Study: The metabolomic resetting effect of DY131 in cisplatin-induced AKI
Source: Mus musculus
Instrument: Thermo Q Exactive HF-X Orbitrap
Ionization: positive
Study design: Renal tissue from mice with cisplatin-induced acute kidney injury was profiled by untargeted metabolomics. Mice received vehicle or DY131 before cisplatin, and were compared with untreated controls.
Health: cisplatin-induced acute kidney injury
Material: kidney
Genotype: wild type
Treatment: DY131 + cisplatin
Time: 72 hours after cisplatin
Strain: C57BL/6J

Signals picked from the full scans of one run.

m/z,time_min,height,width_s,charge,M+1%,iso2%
105.0,6.17,5.9e7,3,1,2,-
176.0,6.17,3.8e7,4,1,5,-
258.0,6.17,6.7e6,4,-,-,-
340.0,6.17,4.1e6,3,-,-,-
216.0,6.17,1.6e6,4,-,-,-
364.0,6.17,1.6e6,3,-,-,-
298.0,6.17,1.5e6,4,-,-,-
217.1,6.17,1.4e6,4,-,-,-
446.0,6.17,1.0e6,6,-,-,-
195.1,6.17,8.4e5,3,-,-,-
322.0,6.17,4.7e5,4,-,-,-
269.0,6.19,8.1e7,4,1,6,1
187.0,6.19,6.5e7,4,1,4,1
351.0,6.19,1.8e7,4,1,9,-
146.0,6.19,1.6e7,4,-,-,-
433.0,6.19,1.4e7,4,1,10,-
293.0,6.19,9.9e6,4,-,-,-
515.0,6.19,9.7e6,4,-,-,-
227.0,6.19,8.4e6,4,1,21,-
597.0,6.19,4.4e6,4,-,-,-
539.0,6.19,4.4e6,4,1,9,7
457.0,6.19,3.4e6,4,-,-,-
621.0,6.19,2.7e6,4,-,-,-
679.0,6.19,2.5e6,4,-,-,-
644.9,6.19,1.0e6,4,-,-,-
579.0,6.19,5.4e5,6,-,-,-
517.0,6.19,4.8e5,4,-,-,-
105.0,6.20,7.0e7,4,1,2,-
129.0,6.20,3.1e7,5,-,-,-
375.0,6.20,4.6e6,4,1,7,6
266.1,6.20,3.0e6,5,-,-,-
250.9,6.20,2.2e6,5,-,-,-
333.0,6.20,1.2e6,4,-,-,-
316.9,6.20,1.1e6,6,-,-,-
200.1,6.20,1.1e6,3,-,-,-
726.9,6.20,1.1e6,4,-,-,-
480.9,6.20,9.7e5,4,-,-,-
398.9,6.20,9.5e5,5,-,-,-
562.9,6.20,8.5e5,4,-,-,-
497.0,6.20,8.2e5,4,-,-,-
415.0,6.20,6.5e5,4,-,-,-
211.0,6.20,4.8e5,8,-,-,-
184.1,6.22,3.0e7,4,1,6,-
234.9,6.23,8.0e5,6,-,-,-
274.9,6.23,7.5e5,7,-,-,-
168.9,6.23,5.6e5,5,-,-,-
162.1,6.25,1.4e8,5,1,7,1
102.1,6.25,6.2e5,7,-,-,-
118.1,6.26,2.0e6,5,-,-,-
120.1,6.28,2.4e6,10,-,-,-
132.1,6.30,1.0e7,9,-,-,-
144.1,6.33,4.9e5,5,-,-,-
175.1,6.34,5.3e5,5,-,-,-
129.1,6.37,3.0e6,4,-,-,-
117.1,6.40,1.8e7,4,-,-,-
99.1,6.40,2.4e6,4,1,5,-
256.1,6.42,6.4e5,6,1,12,-
123.1,6.44,1.5e6,11,-,-,-
90.1,6.45,4.6e6,4,1,9,-
255.1,6.45,6.2e5,9,1,9,13
263.1,6.47,1.1e6,5,1,7,-
241.1,6.48,1.9e6,5,1,7,-
229.2,6.48,1.7e6,5,1,10,-
148.0,6.48,1.4e6,8,-,-,-
393.2,6.50,6.0e5,4,1,19,-
136.1,6.51,3.0e6,19,1,5,1
181.0,6.51,9.7e5,45,-,-,-
217.1,6.51,9.4e5,4,1,8,-
111.1,6.51,5.1e5,18,-,-,-
174.1,6.53,4.6e5,23,-,-,-
104.1,6.55,1.1e7,4,1,4,-
86.1,6.55,2.7e6,4,-,-,-
87.0,6.55,2.4e6,4,-,-,-
112.1,6.55,1.1e6,6,-,-,-
110.1,6.56,5.0e5,4,-,-,-
258.1,6.56,4.4e5,5,-,-,-
316.2,6.58,5.4e5,4,1,20,-
147.1,6.59,4.3e7,6,1,5,1
130.0,6.59,2.5e7,6,1,5,-
84.0,6.59,4.8e6,6,1,4,-
169.1,6.59,4.7e6,6,-,-,-
171.1,6.59,2.4e6,7,1,8,-
244.1,6.59,1.4e6,5,1,11,-
283.1,6.59,1.4e6,5,1,6,4
261.1,6.59,1.4e6,5,-,-,-
185.0,6.59,1.3e6,7,-,-,-
299.1,6.59,8.3e5,5,-,-,-
101.1,6.59,8.2e5,7,-,-,-
191.0,6.59,7.4e5,7,1,5,-
220.1,6.59,4.2e5,5,-,-,-
146.1,6.62,1.7e7,5,-,-,-
199.0,6.62,6.0e5,4,-,-,-
106.0,6.64,9.3e5,6,-,-,-
176.1,6.67,1.8e6,4,1,6,-
133.1,6.67,1.6e6,7,1,4,-
304.2,6.70,2.7e7,4,1,15,-
170.1,6.70,2.0e6,5,-,-,-
160.1,6.75,1.1e8,5,1,9,-
515.2,6.76,3.9e7,3,1,18,3
257.0,6.76,8.1e5,5,-,-,-
